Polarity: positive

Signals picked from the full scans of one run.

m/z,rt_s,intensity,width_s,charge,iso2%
745.594,482,4.1e3,49,-,-
466.533,482,3.6e3,4,1,-
540.534,483,1.9e4,4,1,-
560.409,483,7.4e3,8,1,-
247.167,483,4.1e3,4,-,-
280.098,483,4.1e3,1,-,-
846.533,483,5.8e3,23,-,-
705.583,484,2.1e4,45,-,-
342.277,484,4.2e3,20,-,-
445.333,484,4.4e3,19,-,-
728.583,484,4.0e3,3,-,-
184.072,484,2.2e4,44,-,-
744.570,484,1.0e4,18,-,-
359.237,484,6.8e3,9,-,-
757.555,485,2.5e4,41,-,-
790.622,485,5.4e3,28,-,-
760.868,485,1.0e4,35,-,-
851.561,485,4.5e3,21,1,-
794.593,485,6.2e3,15,-,-
395.219,486,1.7e4,3,1,44
770.499,486,4.9e3,25,1,-
393.221,486,3.5e3,3,-,-
713.445,486,4.7e3,29,-,-
678.505,486,3.7e3,19,-,-
785.583,486,1.4e4,45,-,-
889.526,486,6.4e3,28,-,-
719.556,486,3.4e3,7,-,-
625.519,486,3.4e3,48,-,-
835.600,486,4.9e3,15,-,-
220.023,486,4.5e3,29,-,-
247.163,486,3.3e3,5,-,-
414.271,486,3.2e3,22,-,-
199.187,487,9.0e3,76,-,-
194.153,487,1.8e4,132,-,-
400.304,487,4.3e3,46,-,-
472.366,487,4.0e3,3,-,-
718.542,487,8.6e3,22,-,-
185.114,487,7.7e3,11,-,-
546.392,487,7.4e3,4,1,11
236.070,488,6.8e3,3,-,-
747.597,488,3.4e3,14,-,-
218.148,488,3.4e3,13,-,-
856.575,488,6.7e3,23,-,-
158.153,488,3.6e3,96,-,-
493.312,489,3.8e4,68,1,4
581.366,489,2.4e4,50,1,7
782.851,489,2.4e4,10,1,-
197.172,489,2.3e4,107,-,-
727.565,489,1.6e4,36,-,-
850.552,489,1.3e4,22,1,15
136.021,489,6.5e3,68,-,-
848.541,489,5.0e3,22,1,-
836.610,489,4.2e3,17,-,-
876.570,489,4.2e3,22,-,-
898.551,489,3.6e3,11,1,-
537.339,489,3.0e4,54,1,6
766.545,489,1.9e4,14,1,-
625.391,489,1.7e4,45,1,-
740.523,489,1.4e4,14,1,-
380.208,489,1.3e4,3,1,42
413.266,489,1.3e4,52,-,-
834.597,489,1.2e4,37,-,-
669.417,489,1.0e4,29,-,-
681.577,489,9.5e3,4,1,-
339.183,489,9.1e3,3,1,37
755.537,489,8.6e3,32,-,-
820.521,489,8.5e3,27,1,39
450.291,489,7.8e3,75,-,-
872.537,489,6.7e3,12,1,20
378.209,489,4.4e3,4,-,-
792.564,489,4.4e3,10,1,-
728.519,489,4.0e3,7,-,-
821.519,489,3.9e3,5,-,-
745.480,489,3.7e3,3,-,-
769.571,489,3.3e3,6,-,-
265.253,489,1.7e4,3,1,-
682.574,489,4.3e3,3,-,-
349.183,489,3.4e3,38,-,-
357.137,490,7.7e3,79,-,-
445.335,490,4.2e3,27,-,-
651.565,490,6.3e3,4,1,-
425.214,490,8.0e3,61,-,-
665.462,492,6.3e3,25,-,-
719.629,492,5.0e3,4,1,18
512.502,492,5.0e3,5,1,-
383.203,493,1.0e4,25,-,-
359.240,493,7.7e3,37,1,-
310.309,493,3.0e4,3,1,-
354.283,493,8.1e3,81,-,-
284.295,494,3.1e4,4,1,-
451.318,494,5.6e3,2,1,-
399.250,494,3.5e3,17,-,-
473.300,494,7.4e3,3,1,-
494.563,494,1.1e4,3,1,-
229.139,495,9.6e3,24,-,-
812.604,495,5.6e3,10,-,-
516.383,495,4.3e3,9,-,-
744.569,497,7.0e3,11,-,-
471.335,497,3.8e3,7,-,-
163.095,497,3.5e3,8,-,-
610.578,498,6.6e3,3,1,-
230.141,498,3.2e3,3,-,-
406.265,499,6.6e3,22,-,-
516.386,499,4.6e3,19,-,-
247.167,500,4.6e3,15,-,-
669.415,502,4.8e3,25,-,-
261.130,502,8.2e3,35,-,-
341.305,502,4.6e3,3,-,-
312.090,503,5.9e3,4,1,-
633.149,503,4.3e3,3,1,49
166.104,503,6.7e3,53,-,-
165.112,504,3.9e3,74,-,-
280.098,505,3.2e3,4,-,-
149.081,505,5.0e3,59,-,-
236.070,506,7.7e3,19,-,-
162.102,506,3.9e3,99,-,-
220.023,506,5.2e3,15,-,-
820.610,506,3.2e3,2,-,-
522.598,507,1.2e4,3,1,9
522.594,507,1.3e4,5,1,-
776.586,507,5.0e3,3,-,-
663.452,508,1.2e4,14,-,-
685.434,508,5.3e3,15,1,12
709.507,508,5.1e3,15,1,-
163.096,508,3.4e3,5,-,-
737.517,508,5.3e3,4,1,-
693.491,509,9.5e3,4,1,10
688.533,509,1.7e4,4,1,12
649.465,510,1.6e4,4,1,-
284.296,510,2.4e4,2,-,-
332.334,510,1.9e4,2,-,-
280.095,510,8.1e3,3,-,-
316.928,510,7.3e3,2,-,-
167.993,510,5.5e3,1,-,-
382.319,510,4.2e3,12,-,-
262.129,510,3.5e3,2,-,-
644.508,511,2.1e4,4,1,8
471.328,511,4.0e3,13,-,-
605.436,511,2.8e4,3,1,-
600.482,511,2.5e4,3,1,7
166.102,511,6.2e3,3,-,-
638.606,511,4.5e3,4,1,15
628.516,511,3.6e3,4,1,-
561.411,511,3.4e4,3,1,5
556.457,511,1.8e4,4,1,-
512.429,511,6.9e3,4,-,-
584.488,511,6.1e3,4,1,-
517.385,512,2.2e4,4,1,-
473.359,512,7.7e3,3,1,-
450.290,512,6.2e3,15,-,-
540.459,512,4.8e3,4,1,-
271.151,512,3.3e3,3,-,-
236.073,512,6.5e3,4,-,-
220.023,512,5.3e3,2,-,-
229.139,514,1.0e4,14,-,-
236.070,514,6.1e3,8,1,-
261.130,514,8.0e3,5,-,-
230.141,514,3.7e3,7,-,-
766.569,515,4.0e3,5,-,-
383.200,515,4.0e3,8,-,-
391.285,515,5.3e4,3,1,6
413.474,515,1.4e4,2,-,-
149.023,515,1.1e4,3,-,-
429.240,515,6.0e3,3,1,-
166.105,516,6.3e3,8,-,-
261.133,517,7.2e3,1,-,-
229.139,517,8.4e3,8,-,-
247.167,517,3.5e3,14,-,-
261.130,518,6.9e3,8,-,-
234.040,519,2.0e4,136,1,-
732.554,519,5.5e4,24,1,-
166.102,519,5.5e3,2,-,-
754.533,520,3.0e4,15,1,-
220.026,520,6.1e3,7,1,-
248.055,520,4.6e3,54,-,-
550.628,520,7.2e3,5,1,10
459.301,520,6.0e3,3,1,8
248.059,521,4.5e3,5,-,-
229.142,521,7.7e3,3,-,-
149.082,521,4.9e3,117,-,-
321.314,526,3.6e3,4,1,-
229.142,526,7.2e3,6,-,-
625.391,526,3.6e3,44,-,-
166.104,526,6.3e3,11,-,-
137.107,526,3.6e3,71,-,-
220.023,528,5.3e3,4,-,-
118.122,528,4.7e3,13,-,-
354.283,528,3.5e3,10,1,17
734.560,528,4.3e3,30,-,-
118.065,530,4.5e3,4,-,-
312.326,530,1.1e4,3,1,3
248.055,531,3.8e3,3,-,-
441.297,532,3.8e3,8,1,-
521.518,533,4.1e3,3,1,-
520.508,534,1.2e4,8,1,9
220.026,534,5.7e3,8,1,-
359.238,534,3.6e3,2,-,-
560.498,534,5.5e3,7,1,-
217.107,535,5.6e3,3,-,-
304.302,540,4.4e4,3,-,-
312.327,540,1.6e4,1,-,-
167.993,540,9.1e3,1,-,-
77.038,540,8.5e3,2,-,-
280.098,540,8.1e3,2,-,-
140.999,540,8.1e3,1,-,-
806.562,541,4.6e3,27,-,-
359.236,541,4.5e3,4,-,-
147.931,541,2.1e4,71,-,-
229.139,541,5.9e3,8,-,-
136.020,541,5.8e3,23,-,-
118.065,541,4.5e3,2,-,-
236.073,541,3.8e3,7,-,-
248.055,541,3.5e3,8,-,-
190.957,541,3.3e3,65,-,-
149.931,541,2.0e4,74,-,-
279.092,542,6.7e3,3,-,-
755.531,542,3.6e3,3,-,-
137.106,542,3.4e3,4,-,-
166.105,543,4.8e3,2,-,-
220.026,543,5.3e3,23,-,-
185.111,545,4.2e3,3,-,-
166.100,546,4.9e3,3,-,-
236.070,546,3.4e3,4,-,-
139.988,547,6.1e3,39,-,-
236.073,548,3.3e3,3,-,-
229.142,548,5.7e3,2,-,-
166.105,551,4.8e3,7,-,-
808.575,551,3.7e3,3,-,-
137.108,552,4.0e3,29,-,-
229.139,553,5.5e3,4,-,-
166.101,554,4.6e3,2,-,-
808.578,556,4.0e3,4,-,-
136.022,557,5.3e3,8,-,-
248.055,557,3.3e3,11,1,-
229.142,558,6.4e3,11,-,-
236.070,559,3.7e3,9,-,-
359.240,560,3.4e3,17,1,-
236.073,564,3.9e3,2,-,-
236.070,565,3.9e3,5,-,-
220.023,566,4.7e3,9,-,-
220.026,566,4.7e3,6,-,-
248.055,566,3.4e3,6,-,-
808.581,566,3.8e3,25,-,-
279.092,568,7.4e3,13,-,-
236.073,568,3.8e3,2,-,-
209.203,570,2.4e4,3,-,-
338.343,570,1.2e4,1,1,-
141.001,570,1.1e4,2,-,-
316.933,570,9.2e3,3,-,-
280.098,570,7.7e3,2,-,-
132.053,570,5.0e3,2,-,-
382.315,570,3.8e3,1,-,-
236.073,571,5.2e3,2,-,-
806.562,571,3.5e3,17,-,-
733.556,571,3.8e3,11,-,-
625.390,571,3.6e3,50,-,-
188.957,571,3.4e3,64,-,-
229.139,571,7.9e3,5,-,-
620.436,572,3.7e3,24,-,-
531.410,573,5.3e4,4,-,-
531.405,573,5.2e4,3,1,10
236.070,574,4.5e3,5,-,-
118.124,578,5.1e3,2,-,-
754.526,579,3.8e3,4,-,-
359.240,579,4.2e3,19,-,-
166.105,580,6.4e3,42,-,-
220.026,580,5.2e3,3,-,-
162.103,580,3.5e3,50,-,-
150.102,582,4.6e3,183,-,-
220.026,584,5.0e3,5,-,-
808.574,585,3.5e3,2,-,-
359.237,587,3.7e3,3,1,-
220.023,588,5.1e3,2,-,-
810.595,588,4.5e3,28,-,-
359.244,590,3.9e3,7,-,-
261.130,592,8.7e3,69,-,-
229.139,593,8.0e3,20,-,-
761.579,593,3.7e3,4,-,-
248.059,593,3.2e3,5,-,-
413.265,594,3.3e3,44,1,-
359.237,594,4.2e3,7,-,-
236.073,594,4.7e3,3,-,-
220.023,595,4.9e3,5,-,-
229.139,597,7.8e3,2,-,-
209.201,600,2.3e4,1,-,-
338.343,600,1.1e4,1,-,-
280.098,600,8.2e3,1,-,-
141.000,600,7.2e3,1,-,-
167.993,600,6.7e3,2,-,-
393.218,600,5.6e3,2,-,-
225.199,600,3.3e3,3,-,-
229.142,601,8.8e3,4,-,-
236.073,601,6.5e3,4,-,-
220.026,601,5.4e3,21,-,-
234.040,601,1.7e4,30,-,-
217.104,601,1.1e4,60,-,-
359.241,601,5.9e3,22,1,-
810.597,601,5.0e3,5,-,-
532.384,601,6.5e3,39,1,-
163.098,601,3.4e3,48,-,-
165.113,602,3.5e3,76,-,-
136.021,602,5.7e3,73,-,-
236.070,602,5.4e3,3,-,-
444.330,603,3.2e3,21,-,-
279.092,604,8.6e3,41,-,-
787.600,604,3.8e3,26,-,-
361.234,604,3.9e3,36,-,-
236.073,605,5.7e3,2,-,-
248.055,605,3.9e3,17,-,-
361.238,609,3.7e3,3,-,-
558.482,609,3.2e3,5,1,-
166.107,610,6.1e3,3,-,-
217.107,611,1.0e4,2,-,-
220.023,611,5.4e3,4,1,-
430.378,613,9.4e3,6,1,-
810.590,613,4.4e3,8,-,-
429.372,613,1.3e4,5,-,-
279.092,613,7.9e3,12,-,-
236.070,614,5.4e3,9,-,-
361.233,614,4.0e3,7,-,-
217.104,615,1.1e4,18,-,-
220.026,615,4.9e3,2,-,-
450.291,615,3.2e3,22,-,-
236.070,624,6.2e3,8,-,-
359.237,624,4.4e3,8,-,-
220.023,625,4.5e3,5,1,-
248.055,625,3.4e3,9,-,-
229.142,627,7.8e3,5,-,-
810.596,628,3.4e3,2,-,-
220.023,628,4.8e3,2,-,-
123.091,629,1.3e4,171,-,-
137.107,629,5.1e3,63,-,-
164.117,629,3.9e3,7,-,-
138.103,630,1.2e4,13,-,-
152.117,630,3.7e3,6,-,-
369.353,630,1.5e4,2,1,-
141.000,630,1.1e4,2,-,-
393.214,630,6.7e3,2,-,-
382.314,630,4.1e3,1,-,-
280.100,630,4.1e3,6,-,-
318.929,630,3.8e3,1,-,-
212.073,630,3.8e3,2,-,-
102.128,631,3.9e4,6,1,-
111.092,631,2.2e4,4,1,-
150.102,631,9.3e3,8,-,-
109.075,631,7.4e3,150,-,-
125.084,631,3.0e4,145,-,-
97.076,631,1.2e4,4,-,-
279.092,634,1.1e4,10,1,-
185.115,634,1.1e4,37,1,-
100.112,634,4.4e3,12,-,-
488.358,634,6.2e3,14,1,-
338.341,634,3.7e3,6,-,-
444.330,634,3.7e3,15,-,-
229.142,634,1.5e4,3,-,-
532.383,634,9.7e3,6,1,-
254.141,634,5.7e3,3,-,-
326.874,634,5.4e3,3,1,-
316.928,634,4.3e3,3,-,-
337.103,634,3.3e3,3,-,-
147.104,635,4.5e4,2,-,-
413.266,635,3.7e4,2,1,-
106.059,635,3.5e4,2,-,-
145.263,635,2.3e4,1,-,-
361.235,635,1.9e4,3,-,-
217.104,635,1.8e4,4,-,-
166.107,635,1.6e4,7,-,-
121.966,635,1.5e4,2,-,-
149.931,635,1.3e4,2,-,-
123.963,635,7.2e3,2,-,-
301.075,635,6.5e3,3,-,-
425.213,635,5.4e3,3,-,-
62.931,635,5.2e3,2,-,-
437.189,635,4.0e3,2,-,-
441.295,635,4.0e3,3,-,-
581.366,635,5.9e4,2,1,-
405.261,635,5.4e4,3,1,-
625.389,635,3.9e4,2,1,7
165.114,635,3.5e4,2,-,-
158.964,635,2.6e4,3,-,-
118.122,635,2.2e4,6,-,-
669.415,635,2.2e4,2,-,-
359.240,635,1.8e4,3,-,-
576.409,635,1.0e4,4,-,-
713.443,635,9.7e3,2,-,-
218.148,635,8.4e3,3,-,-
189.113,635,7.6e3,6,-,-
204.124,635,5.7e3,3,-,-
207.125,635,5.2e3,2,-,-
191.129,635,4.9e3,3,-,-
177.114,635,4.7e3,6,-,-
447.904,635,4.4e3,3,-,-
261.130,635,3.7e4,2,-,-
148.086,635,1.5e4,3,-,-
620.435,635,9.0e3,3,-,-
110.071,635,6.9e3,173,-,-
664.463,635,6.0e3,3,1,-
162.103,635,5.9e3,12,-,-
206.138,635,5.6e3,2,-,-
213.112,635,4.0e3,2,-,-
